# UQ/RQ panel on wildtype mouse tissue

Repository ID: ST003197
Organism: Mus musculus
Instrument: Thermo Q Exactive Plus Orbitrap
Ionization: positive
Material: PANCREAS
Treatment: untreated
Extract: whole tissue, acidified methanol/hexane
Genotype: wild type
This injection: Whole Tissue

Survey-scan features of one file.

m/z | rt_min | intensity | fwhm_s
822.537 | 1.97 | 1.5e4 | 1
764.602 | 1.97 | 2.8e4 | 10
757.560 | 1.97 | 2.5e4 | 8
907.594 | 1.97 | 2.2e4 | 2
815.544 | 1.97 | 2.1e4 | 1
765.538 | 1.97 | 1.9e4 | 6
744.334 | 1.98 | 2.0e4 | 36
942.500 | 1.98 | 1.6e4 | 5
819.590 | 1.98 | 3.2e4 | 20
775.548 | 1.98 | 1.9e4 | 1
812.661 | 1.98 | 3.2e4 | 9
931.530 | 1.98 | 1.7e4 | 6
736.577 | 1.98 | 1.6e4 | 6
798.538 | 1.99 | 3.6e4 | 25
826.555 | 1.99 | 1.9e4 | 10
744.278 | 1.99 | 2.4e4 | 69
714.535 | 1.99 | 1.7e4 | 11
864.552 | 1.99 | 2.2e4 | 11
764.596 | 2.00 | 2.4e4 | 2
803.543 | 2.00 | 1.7e4 | 4
820.573 | 2.00 | 2.2e4 | 2
844.485 | 2.00 | 2.1e4 | 2
701.532 | 2.00 | 3.1e4 | 25
861.533 | 2.01 | 2.1e4 | 2
860.518 | 2.01 | 3.3e4 | 1
868.516 | 2.01 | 2.1e4 | 5
844.617 | 2.01 | 1.6e4 | 7
874.529 | 2.02 | 2.7e4 | 3
764.527 | 2.02 | 2.8e4 | 4
832.578 | 2.02 | 2.3e4 | 4
721.561 | 2.03 | 2.6e4 | 29
757.559 | 2.03 | 2.4e4 | 2
774.528 | 2.04 | 4.0e4 | 2
815.546 | 2.04 | 1.7e4 | 2
880.605 | 2.04 | 3.5e4 | 42
916.530 | 2.04 | 1.8e4 | 15
875.526 | 2.04 | 1.5e4 | 2
884.526 | 2.05 | 2.7e4 | 43
864.553 | 2.05 | 2.1e4 | 3
874.513 | 2.05 | 2.4e4 | 1
803.544 | 2.05 | 2.2e4 | 5
878.571 | 2.05 | 1.8e4 | 5
819.589 | 2.05 | 3.3e4 | 43
886.551 | 2.05 | 2.7e4 | 6
820.570 | 2.05 | 2.4e4 | 4
815.679 | 2.06 | 2.0e4 | 8
744.832 | 2.06 | 1.9e4 | 35
864.529 | 2.06 | 1.8e4 | 1
900.548 | 2.06 | 1.7e4 | 13
848.536 | 2.06 | 1.9e4 | 9
741.531 | 2.06 | 2.8e4 | 29
844.484 | 2.06 | 1.7e4 | 2
890.581 | 2.07 | 1.8e4 | 3
831.554 | 2.07 | 2.2e4 | 1
843.525 | 2.07 | 1.9e4 | 3
665.465 | 2.07 | 1.6e4 | 13
875.520 | 2.07 | 1.6e4 | 2
931.529 | 2.07 | 1.5e4 | 1
942.501 | 2.07 | 1.9e4 | 2
815.547 | 2.07 | 1.6e4 | 2
828.524 | 2.08 | 2.9e4 | 1
926.520 | 2.08 | 1.9e4 | 2
765.547 | 2.08 | 1.6e4 | 1
815.694 | 2.09 | 2.1e4 | 1
843.516 | 2.09 | 1.8e4 | 3
842.688 | 2.09 | 2.5e4 | 2
942.493 | 2.09 | 1.6e4 | 2
764.527 | 2.10 | 2.8e4 | 7
907.595 | 2.10 | 2.2e4 | 11
843.673 | 2.10 | 1.6e4 | 30
832.581 | 2.11 | 2.2e4 | 4
764.609 | 2.11 | 2.9e4 | 6
759.280 | 2.11 | 1.6e4 | 6
815.675 | 2.12 | 2.2e4 | 6
820.574 | 2.12 | 2.8e4 | 2
736.584 | 2.12 | 1.6e4 | 2
844.485 | 2.12 | 1.6e4 | 1
739.549 | 2.13 | 1.5e4 | 4
773.602 | 2.13 | 2.1e4 | 1
802.534 | 2.14 | 3.7e4 | 12
798.536 | 2.14 | 3.6e4 | 19
874.521 | 2.14 | 2.8e4 | 2
931.527 | 2.14 | 1.7e4 | 3
864.549 | 2.14 | 2.0e4 | 3
803.527 | 2.14 | 2.6e4 | 1
890.591 | 2.14 | 2.2e4 | 3
854.566 | 2.14 | 1.7e4 | 3
828.516 | 2.15 | 3.7e4 | 22
764.608 | 2.15 | 2.9e4 | 9
832.595 | 2.15 | 2.6e4 | 2
736.577 | 2.15 | 1.8e4 | 30
903.572 | 2.15 | 1.7e4 | 13
883.530 | 2.15 | 1.6e4 | 2
803.533 | 2.16 | 2.3e4 | 1
868.519 | 2.16 | 2.2e4 | 5
820.574 | 2.16 | 2.5e4 | 2
722.514 | 2.16 | 1.8e4 | 18
890.583 | 2.17 | 2.3e4 | 5
832.575 | 2.18 | 2.0e4 | 2
861.519 | 2.18 | 2.0e4 | 2
